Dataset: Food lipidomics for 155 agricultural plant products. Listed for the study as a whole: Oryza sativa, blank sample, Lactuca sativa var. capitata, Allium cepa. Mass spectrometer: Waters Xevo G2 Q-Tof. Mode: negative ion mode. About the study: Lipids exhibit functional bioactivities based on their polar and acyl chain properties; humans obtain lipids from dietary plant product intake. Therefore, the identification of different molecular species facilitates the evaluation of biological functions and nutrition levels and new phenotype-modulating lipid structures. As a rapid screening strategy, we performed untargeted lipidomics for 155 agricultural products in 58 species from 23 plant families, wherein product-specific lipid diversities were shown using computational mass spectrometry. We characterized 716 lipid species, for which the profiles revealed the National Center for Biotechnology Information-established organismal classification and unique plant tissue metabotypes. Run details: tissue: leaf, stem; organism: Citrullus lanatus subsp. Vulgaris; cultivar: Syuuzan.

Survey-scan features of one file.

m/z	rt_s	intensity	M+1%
137.008	11	2.7e2	-
341.048	11	2.5e2	-
261.896	11	3.7e2	-
170.890	11	2.0e2	-
125.874	12	2.6e2	-
148.053	12	2.1e2	-
160.845	12	5.0e2	-
255.822	12	4.2e2	-
180.839	12	5.9e2	-
141.869	12	2.4e2	-
168.889	12	2.3e2	-
146.962	13	2.8e2	-
187.863	13	3.9e2	-
163.039	16	7.3e2	-
114.984	16	2.8e2	-
627.169	20	7.3e2	-
100.933	20	7.2e2	-
723.169	20	6.6e2	-
109.040	20	5.6e2	-
662.085	20	5.4e2	-
107.026	24	2.5e2	-
206.973	25	5.4e2	-
178.979	25	5.2e2	-
134.865	25	5.0e2	-
132.866	25	3.6e2	-
146.937	25	4.8e2	-
322.718	25	2.2e2	-
210.949	26	3.9e2	-
134.867	26	3.8e2	-
189.856	27	2.3e2	-
158.981	27	2.6e2	-
578.205	28	7.7e2	-
466.944	28	3.3e2	-
667.098	28	2.9e2	-
136.051	28	2.6e2	-
189.860	28	2.2e2	-
255.823	28	3.9e2	-
187.860	28	2.9e2	-
340.075	29	3.2e2	-
136.054	29	2.1e2	-
